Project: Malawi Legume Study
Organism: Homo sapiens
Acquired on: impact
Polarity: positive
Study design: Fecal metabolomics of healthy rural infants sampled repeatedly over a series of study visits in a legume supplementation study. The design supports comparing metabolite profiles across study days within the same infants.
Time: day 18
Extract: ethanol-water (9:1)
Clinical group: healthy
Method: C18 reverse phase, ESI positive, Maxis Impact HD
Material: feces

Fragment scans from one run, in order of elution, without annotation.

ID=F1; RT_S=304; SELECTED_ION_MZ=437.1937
|| MZ || Relative ||
|| 79.0552 || 37 ||
|| 156.9903 || 45 ||
|| 317.2437 || 34 ||
|| 323.0385 || 37 ||
|| 378.1827 || 41 ||
|| 388.8647 || 33 ||
|| 413.9501 || 41 ||
|| 418.7548 || 37 ||
|| 435.1909 || 47 ||
|| 437.1955 || 999 ||

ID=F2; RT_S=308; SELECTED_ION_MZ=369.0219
|| MZ || Relative ||
|| 85.0283 || 695 ||
|| 136.9945 || 981 ||
|| 243.9408 || 678 ||
|| 245.9393 || 749 ||
|| 247.9301 || 999 ||
|| 249.0743 || 606 ||
|| 271.9379 || 767 ||
|| 317.9984 || 928 ||
|| 339.7096 || 660 ||
|| 348.9992 || 856 ||

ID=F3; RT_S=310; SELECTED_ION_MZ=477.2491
|| MZ || Relative ||
|| 395.2281 || 111 ||
|| 413.2364 || 191 ||
|| 414.2374 || 70 ||
|| 430.4756 || 40 ||
|| 431.2516 || 173 ||
|| 432.2442 || 74 ||
|| 449.2557 || 999 ||
|| 450.2593 || 200 ||
|| 467.2717 || 119 ||
|| 477.2540 || 56 ||

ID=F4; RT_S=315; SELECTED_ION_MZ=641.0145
|| MZ || Relative ||
|| 179.0030 || 439 ||
|| 245.9316 || 393 ||
|| 260.8475 || 635 ||
|| 304.7908 || 530 ||
|| 576.0505 || 454 ||
|| 582.0246 || 500 ||
|| 598.4836 || 424 ||
|| 602.0119 || 999 ||
|| 603.0374 || 605 ||
|| 617.2293 || 500 ||

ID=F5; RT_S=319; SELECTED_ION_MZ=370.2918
|| MZ || Relative ||
|| 85.0284 || 367 ||
|| 186.9681 || 183 ||
|| 208.0909 || 158 ||
|| 247.9346 || 176 ||
|| 339.0057 || 190 ||
|| 348.0058 || 169 ||
|| 348.9972 || 190 ||
|| 358.0088 || 183 ||
|| 362.2745 || 155 ||
|| 370.2943 || 999 ||

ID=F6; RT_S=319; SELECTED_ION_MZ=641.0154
|| MZ || Relative ||
|| 260.0044 || 487 ||
|| 265.0381 || 400 ||
|| 339.0866 || 450 ||
|| 477.3981 || 400 ||
|| 542.0179 || 450 ||
|| 561.8348 || 699 ||
|| 572.7092 || 400 ||
|| 583.1043 || 425 ||
|| 602.0262 || 999 ||
|| 622.0112 || 562 ||

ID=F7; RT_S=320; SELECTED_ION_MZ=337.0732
|| MZ || Relative ||
|| 128.1076 || 432 ||
|| 150.9770 || 477 ||
|| 178.1308 || 681 ||
|| 247.1261 || 454 ||
|| 255.1020 || 545 ||
|| 291.1918 || 545 ||
|| 312.9071 || 522 ||
|| 318.9095 || 500 ||
|| 328.9224 || 477 ||
|| 331.2052 || 999 ||

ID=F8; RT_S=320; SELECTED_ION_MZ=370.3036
|| MZ || Relative ||
|| 144.0965 || 257 ||
|| 229.9211 || 297 ||
|| 268.2655 || 434 ||
|| 338.0016 || 599 ||
|| 348.0036 || 360 ||
|| 348.9951 || 480 ||
|| 355.2622 || 274 ||
|| 360.0044 || 314 ||
|| 368.2761 || 308 ||
|| 370.3024 || 999 ||

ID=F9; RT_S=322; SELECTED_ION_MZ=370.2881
|| MZ || Relative ||
|| 147.0635 || 303 ||
|| 229.9237 || 296 ||
|| 247.9341 || 999 ||
|| 271.9350 || 481 ||
|| 317.9996 || 363 ||
|| 338.9971 || 563 ||
|| 348.3935 || 289 ||
|| 349.0042 || 488 ||
|| 356.2040 || 355 ||
|| 358.0123 || 474 ||

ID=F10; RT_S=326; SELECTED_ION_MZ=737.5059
|| MZ || Relative ||
|| 249.0341 || 31 ||
|| 303.0247 || 33 ||
|| 468.7802 || 36 ||
|| 478.1981 || 31 ||
|| 516.0632 || 34 ||
|| 521.9975 || 39 ||
|| 528.8763 || 38 ||
|| 671.1495 || 34 ||
|| 681.3527 || 33 ||
|| 737.5018 || 999 ||

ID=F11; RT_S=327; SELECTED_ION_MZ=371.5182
|| MZ || Relative ||
|| 85.0276 || 999 ||
|| 120.9774 || 287 ||
|| 271.9297 || 333 ||
|| 286.3252 || 294 ||
|| 290.9266 || 372 ||
|| 307.6993 || 294 ||
|| 349.0100 || 418 ||
|| 353.7772 || 333 ||
|| 358.0088 || 310 ||
|| 360.0079 || 380 ||

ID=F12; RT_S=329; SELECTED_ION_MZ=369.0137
|| MZ || Relative ||
|| 157.0397 || 390 ||
|| 182.9719 || 480 ||
|| 225.9427 || 430 ||
|| 247.9330 || 709 ||
|| 319.1562 || 370 ||
|| 337.0454 || 360 ||
|| 338.0145 || 420 ||
|| 349.0051 || 999 ||
|| 358.0105 || 500 ||
|| 360.0114 || 370 ||

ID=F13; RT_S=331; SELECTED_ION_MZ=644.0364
|| MZ || Relative ||
|| 406.8403 || 381 ||
|| 436.9753 || 381 ||
|| 482.5668 || 340 ||
|| 572.9152 || 329 ||
|| 583.3950 || 371 ||
|| 592.0366 || 515 ||
|| 592.9968 || 340 ||
|| 602.0225 || 999 ||
|| 603.0381 || 628 ||
|| 640.9972 || 813 ||

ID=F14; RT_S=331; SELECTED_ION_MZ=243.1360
|| MZ || Relative ||
|| 80.9470 || 54 ||
|| 149.9805 || 60 ||
|| 174.1117 || 84 ||
|| 193.0008 || 51 ||
|| 207.1012 || 69 ||
|| 215.9617 || 72 ||
|| 238.0991 || 120 ||
|| 241.1655 || 51 ||
|| 243.1365 || 999 ||

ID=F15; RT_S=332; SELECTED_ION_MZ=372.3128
|| MZ || Relative ||
|| 85.0275 || 525 ||
|| 245.9372 || 484 ||
|| 247.9286 || 598 ||
|| 271.9339 || 721 ||
|| 321.1626 || 422 ||
|| 348.9981 || 649 ||
|| 349.1965 || 556 ||
|| 353.7896 || 484 ||
|| 358.0022 || 608 ||
|| 360.0128 || 999 ||

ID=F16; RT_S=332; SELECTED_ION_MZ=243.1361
|| MZ || Relative ||
|| 125.0264 || 792 ||
|| 178.0199 || 758 ||
|| 179.1469 || 551 ||
|| 198.0092 || 586 ||
|| 210.9715 || 861 ||
|| 220.0221 || 999 ||
|| 220.9429 || 792 ||
|| 232.1488 || 965 ||
|| 238.0227 || 723 ||

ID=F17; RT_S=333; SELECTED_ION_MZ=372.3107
|| MZ || Relative ||
|| 85.0270 || 389 ||
|| 247.9292 || 182 ||
|| 328.0028 || 218 ||
|| 340.0076 || 190 ||
|| 348.0115 || 290 ||
|| 349.0065 || 519 ||
|| 358.0137 || 218 ||
|| 360.0098 || 321 ||
|| 370.3033 || 246 ||
|| 372.3140 || 999 ||

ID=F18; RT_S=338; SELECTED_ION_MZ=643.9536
|| MZ || Relative ||
|| 191.0237 || 250 ||
|| 207.2059 || 290 ||
|| 350.9344 || 260 ||
|| 371.1701 || 359 ||
|| 383.9477 || 290 ||
|| 389.0055 || 270 ||
|| 598.0129 || 260 ||
|| 602.0327 || 359 ||
|| 621.0803 || 320 ||
|| 641.0118 || 999 ||

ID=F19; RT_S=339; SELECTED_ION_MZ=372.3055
|| MZ || Relative ||
|| 85.0275 || 533 ||
|| 211.2044 || 197 ||
|| 243.7886 || 220 ||
|| 247.9335 || 546 ||
|| 267.9482 || 229 ||
|| 311.9398 || 318 ||
|| 344.0390 || 184 ||
|| 349.0226 || 206 ||
|| 358.0090 || 287 ||
|| 372.3108 || 999 ||

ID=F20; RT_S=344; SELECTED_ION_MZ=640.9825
|| MZ || Relative ||
|| 89.0620 || 794 ||
|| 129.0947 || 717 ||
|| 336.7953 || 743 ||
|| 345.1569 || 845 ||
|| 346.1901 || 871 ||
|| 420.5169 || 820 ||
|| 503.9424 || 743 ||
|| 597.0555 || 896 ||
|| 602.0172 || 999 ||
|| 621.1425 || 845 ||

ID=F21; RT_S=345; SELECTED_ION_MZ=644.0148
|| MZ || Relative ||
|| 222.9480 || 68 ||
|| 282.0772 || 86 ||
|| 311.9599 || 75 ||
|| 314.0134 || 63 ||
|| 317.0651 || 61 ||
|| 345.0114 || 66 ||
|| 632.6232 || 68 ||
|| 640.9965 || 106 ||
|| 641.6924 || 75 ||
|| 644.0136 || 999 ||

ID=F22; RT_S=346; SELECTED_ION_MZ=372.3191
|| MZ || Relative ||
|| 85.0275 || 999 ||
|| 229.9223 || 528 ||
|| 243.9399 || 380 ||
|| 247.9258 || 594 ||
|| 286.9311 || 396 ||
|| 299.0045 || 380 ||
|| 328.9993 || 380 ||
|| 339.0021 || 701 ||
|| 348.0157 || 627 ||
|| 360.0112 || 363 ||

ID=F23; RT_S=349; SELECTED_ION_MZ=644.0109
|| MZ || Relative ||
|| 205.0555 || 31 ||
|| 268.1031 || 29 ||
|| 500.1658 || 27 ||
|| 599.1832 || 28 ||
|| 602.0278 || 64 ||
|| 623.6027 || 27 ||
|| 631.5670 || 27 ||
|| 634.4910 || 27 ||
|| 641.0027 || 56 ||
|| 644.0081 || 999 ||

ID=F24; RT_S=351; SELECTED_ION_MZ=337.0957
|| MZ || Relative ||
|| 153.1295 || 604 ||
|| 182.8884 || 558 ||
|| 215.0680 || 697 ||
|| 222.0823 || 697 ||
|| 240.0811 || 581 ||
|| 278.9736 || 999 ||
|| 289.3488 || 697 ||
|| 313.2056 || 581 ||
|| 314.0900 || 558 ||
|| 321.1645 || 697 ||

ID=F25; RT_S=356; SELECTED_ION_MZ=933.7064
|| MZ || Relative ||
|| 319.1951 || 57 ||
|| 337.2058 || 327 ||
|| 338.2097 || 61 ||
|| 343.2201 || 43 ||
|| 355.2162 || 999 ||
|| 356.2206 || 192 ||
|| 373.2258 || 81 ||
|| 635.4563 || 792 ||
|| 636.4564 || 284 ||
|| 637.4651 || 61 ||

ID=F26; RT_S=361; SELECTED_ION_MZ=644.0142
|| MZ || Relative ||
|| 127.0469 || 91 ||
|| 195.0082 || 83 ||
|| 258.1090 || 83 ||
|| 270.8778 || 102 ||
|| 335.1208 || 81 ||
|| 341.3015 || 81 ||
|| 343.2263 || 121 ||
|| 558.0164 || 94 ||
|| 591.1240 || 102 ||
|| 644.0065 || 999 ||

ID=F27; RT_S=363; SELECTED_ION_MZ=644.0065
|| MZ || Relative ||
|| 207.0005 || 56 ||
|| 310.9897 || 44 ||
|| 317.0621 || 74 ||
|| 329.0992 || 52 ||
|| 357.1562 || 47 ||
|| 484.2703 || 44 ||
|| 564.2251 || 50 ||
|| 623.0738 || 46 ||
|| 640.9948 || 105 ||
|| 644.0149 || 999 ||

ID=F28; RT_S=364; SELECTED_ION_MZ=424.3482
|| MZ || Relative ||
|| 85.0298 || 999 ||
|| 111.1197 || 290 ||
|| 126.0555 || 243 ||
|| 185.0801 || 243 ||
|| 186.1275 || 336 ||
|| 232.9141 || 271 ||
|| 337.2047 || 233 ||
|| 345.1833 || 261 ||
|| 400.4670 || 271 ||
|| 422.2367 || 392 ||

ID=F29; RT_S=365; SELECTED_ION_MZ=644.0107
|| MZ || Relative ||
|| 177.1343 || 59 ||
|| 293.1421 || 61 ||
|| 341.2611 || 55 ||
|| 362.9912 || 61 ||
|| 364.0555 || 55 ||
|| 411.9294 || 61 ||
|| 601.9926 || 80 ||
|| 641.0005 || 111 ||
|| 641.5240 || 57 ||
|| 644.0109 || 999 ||

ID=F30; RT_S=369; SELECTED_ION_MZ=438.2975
|| MZ || Relative ||
|| 133.0856 || 109 ||
|| 155.0111 || 129 ||
|| 216.0687 || 133 ||
|| 245.1673 || 95 ||
|| 260.0537 || 92 ||
|| 266.2852 || 431 ||
|| 284.2981 || 105 ||
|| 414.9194 || 139 ||
|| 420.2903 || 224 ||
|| 438.3018 || 999 ||
